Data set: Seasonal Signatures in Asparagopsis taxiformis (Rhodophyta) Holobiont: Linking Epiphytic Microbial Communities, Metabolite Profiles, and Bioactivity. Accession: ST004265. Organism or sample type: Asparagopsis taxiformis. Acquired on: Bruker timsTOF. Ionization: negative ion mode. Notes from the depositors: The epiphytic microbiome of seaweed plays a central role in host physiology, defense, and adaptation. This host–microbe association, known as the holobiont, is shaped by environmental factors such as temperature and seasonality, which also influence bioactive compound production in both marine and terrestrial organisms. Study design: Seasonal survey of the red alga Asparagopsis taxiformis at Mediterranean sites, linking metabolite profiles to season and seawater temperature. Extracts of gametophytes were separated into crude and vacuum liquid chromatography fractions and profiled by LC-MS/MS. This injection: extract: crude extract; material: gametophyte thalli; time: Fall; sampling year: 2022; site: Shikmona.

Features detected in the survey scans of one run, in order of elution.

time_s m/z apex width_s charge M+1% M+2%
14 140.9784 1.8e3 10 - - -
21 174.9926 1.4e3 9 - - -
30 154.9061 3.3e3 7 - - -
30 106.9811 3.3e3 11 - - -
30 176.9000 3.3e3 9 - - -
30 302.8812 3.2e3 9 - - -
30 256.9338 3.1e3 9 - - -
30 132.0305 3.1e3 11 - - -
30 386.9351 2.9e3 9 - - -
30 326.8806 2.9e3 9 - - -
30 172.0619 2.8e3 7 - - -
30 475.0451 2.6e3 9 - - -
30 277.0059 2.5e3 9 - - -
30 260.9542 2.1e3 9 - - -
32 180.9757 2.9e3 11 - - -
32 340.8386 2.6e3 7 - - -
34 323.0225 3.1e3 11 - - -
34 162.9654 2.6e3 11 - - -
34 567.0528 2.1e3 11 - - -
34 304.9779 2.0e3 11 - - -
36 312.9553 2.3e3 7 - - -
37 330.0241 3.3e3 7 - - -
37 220.9961 3.3e3 16 - - -
37 331.0197 3.1e3 7 - - -
37 310.9585 2.7e3 10 - - -
37 443.0383 2.6e3 7 - - -
37 459.0162 2.5e3 7 - - -
37 274.9940 2.2e3 11 - - -
37 202.8361 2.0e3 15 - - -
43 260.8824 1.8e3 23 - - -
44 346.9274 1.7e3 7 - - -
46 390.6628 3.2e3 14 - - -
46 392.6609 2.6e3 13 - - -
47 104.9748 1.9e3 9 - - -
47 113.9274 1.2e3 7 - - -
50 254.8176 2.3e3 20 - - -
53 439.6477 2.3e3 28 - - -
53 309.8240 2.0e3 19 - - -
56 435.6527 1.6e3 20 - - -
57 718.3154 1.3e3 7 - - -
59 442.6431 1.4e3 11 - - -
60 444.6436 3.3e3 33 - - -
60 304.7869 1.4e3 5 - - -
61 337.7404 2.1e3 26 - - -
61 259.8472 1.8e3 27 - - -
62 563.5548 1.9e3 20 - - -
63 446.6413 1.7e3 21 - - -
65 227.8309 1.6e3 44 - - -
71 304.7867 1.4e3 23 - - -
72 718.3151 1.3e3 10 - - -
80 148.9621 1.5e3 21 - - -
82 176.9291 1.1e3 7 - - -
83 244.9319 1.9e3 24 - - -
84 128.8934 2.6e3 83 - - -
88 164.9090 1.6e3 32 - - -
89 148.9620 1.4e3 29 - - -
91 100.9732 1.4e3 26 - - -
93 178.9258 1.4e3 10 - - -
93 346.7391 1.3e3 9 - - -
94 446.6412 1.3e3 15 - - -
96 122.9411 3.2e3 39 - - -
96 170.8856 1.3e3 11 - - -
97 159.9212 1.6e3 22 - - -
99 216.8332 2.0e3 96 - - -
100 124.9381 2.3e3 42 - - -
100 172.8834 1.4e3 42 - - -
103 174.8412 2.4e3 126 - - -
114 246.9298 1.4e3 11 - - -
121 140.9655 1.4e3 6 - - -
123 296.7418 1.5e3 47 - - -
125 100.9732 1.6e3 22 - - -
128 294.7437 1.6e3 56 - - -
129 280.9047 1.3e3 9 - - -
134 324.7278 2.5e3 71 - - -
134 202.8676 1.5e3 30 - - -
137 354.7206 2.3e3 66 - - -
137 264.9267 1.2e3 6 - - -
138 358.7160 1.4e3 39 - - -
139 204.8649 2.2e3 54 - - -
139 138.8755 1.4e3 12 - - -
139 196.8730 1.1e3 12 - - -
142 356.7183 2.9e3 58 - - -
142 202.0275 1.6e3 9 - - -
143 184.9238 1.8e3 39 - - -
148 186.9209 1.2e3 8 - - -
149 100.9732 1.4e3 9 - - -
156 334.8965 1.3e3 12 - - -
158 202.0273 1.3e3 11 - - -
162 255.2333 2.4e3 300 - - -
174 400.8681 1.2e3 8 - - -
177 194.9064 1.3e3 7 - - -
207 174.8411 1.3e3 14 - - -
209 250.8126 1.9e3 49 - - -
210 198.9538 1.2e3 7 - - -
213 204.9137 1.2e3 6 - - -
216 162.9605 1.4e3 11 - - -
217 198.8702 2.6e3 31 - - -
220 138.9361 2.8e3 35 - - -
220 350.8707 1.3e3 8 - - -
221 248.8150 2.2e3 74 - - -
221 140.9330 1.6e3 35 - - -
230 194.9062 2.1e3 112 - - -
230 162.8409 1.4e3 13 - - -
232 306.8978 1.5e3 88 - - -
233 274.8212 1.5e3 9 - - -
237 372.8234 2.6e3 38 - - -
238 262.9078 1.7e3 64 - - -
239 288.8875 2.4e3 176 - - -
240 246.9301 1.9e3 183 - - -
244 244.9061 1.3e3 20 - - -
245 394.8512 3.3e3 134 - - -
246 310.8783 1.4e3 18 - - -
247 242.8208 3.3e3 21 - - -
256 156.9433 1.9e3 224 - - -
258 420.1875 3.1e3 8 - - -
258 264.9265 1.2e3 15 - - -
266 416.8435 1.4e3 9 - - -
267 500.8158 1.8e3 68 - - -
268 434.8441 2.0e3 118 - - -
272 118.8906 2.2e3 54 - - -
272 510.5874 1.6e3 9 - - -
277 138.8753 1.3e3 19 - - -
279 416.8424 1.4e3 7 - - -
279 117.9286 1.3e3 7 - - -
280 304.9320 1.7e3 9 - - -
283 144.9755 1.4e3 25 - - -
287 362.9848 1.9e3 5 - - -
291 416.8433 1.3e3 6 - - -
291 117.9287 1.3e3 4 - - -
293 144.9647 1.9e3 41 - - -
294 270.9423 1.2e3 12 - - -
295 138.8752 1.4e3 25 - - -
296 268.0023 2.6e3 10 - - -
299 148.9463 2.0e3 6 - - -
302 288.8087 1.5e3 10 - - -
302 117.9286 1.3e3 7 - - -
303 154.1235 2.5e3 7 - - -
305 331.1304 1.9e3 23 - - -
306 299.0447 1.9e3 25 - - -
307 332.7182 3.1e3 21 - - -
308 345.1458 2.6e3 10 - - -
308 324.8541 2.4e3 7 - - -
308 286.7399 1.6e3 8 - - -
311 140.9381 2.9e3 9 - - -
311 348.7360 1.9e3 7 - - -
311 254.7498 1.7e3 17 - - -
312 410.7278 3.3e3 5 - - -
312 248.7558 1.8e3 24 - - -
312 346.7381 1.5e3 8 - - -
314 506.8327 1.1e3 8 - - -
315 196.0618 2.5e3 22 - - -
317 393.1126 2.4e3 9 - - -
318 242.7498 3.3e3 6 - - -
318 434.6287 3.3e3 7 - - -
318 410.6292 3.2e3 6 - - -
318 333.1459 2.8e3 13 - - -
318 436.6263 2.6e3 5 - - -
318 196.8015 2.3e3 5 - - -
318 476.6203 2.2e3 4 - - -
318 458.6745 1.5e3 4 - - -
319 432.6307 2.3e3 6 - - -
319 315.1362 2.2e3 9 - - -
319 301.0521 1.8e3 23 - - -
319 192.8062 1.4e3 4 - - -
320 228.8135 1.4e3 25 - - -
322 221.0673 3.2e3 25 - - -
326 500.1242 3.3e3 8 - - -
326 498.1261 2.8e3 8 - - -
326 480.1746 2.6e3 7 - - -
326 546.1133 2.2e3 7 - - -
326 500.6839 1.9e3 6 - - -
327 144.9651 1.4e3 27 - - -
329 461.1144 2.5e3 6 - - -
329 642.5090 1.9e3 5 - - -
331 370.6749 3.2e3 41 - - -
331 374.7110 1.3e3 9 - - -
334 500.6842 2.0e3 4 - - -
334 230.8111 1.3e3 5 - - -
335 347.1246 1.9e3 9 - - -
335 270.9433 1.4e3 19 - - -
338 350.8708 2.2e3 168 - - -
339 374.6709 3.2e3 42 - - -
339 409.0400 1.9e3 5 - - -
340 288.8863 1.9e3 20 - - -
340 411.0387 1.6e3 6 - - -
342 252.0882 1.9e3 5 - - -
343 530.5736 2.8e3 5 - - -
344 532.5718 2.4e3 5 - - -
345 166.9574 1.3e3 9 - - -
349 468.6582 1.7e3 4 - - -
350 431.0477 2.7e3 6 - - -
351 434.8453 1.7e3 23 - - -
351 161.1004 1.6e3 24 - - -
354 204.9135 2.6e3 168 - - -
354 194.9063 1.6e3 19 - - -
355 100.9858 2.9e3 156 - - -
355 580.5940 2.5e3 6 - - -
355 374.7117 1.4e3 22 - - -
356 440.8609 3.0e3 71 - - -
356 578.5962 2.9e3 6 - - -
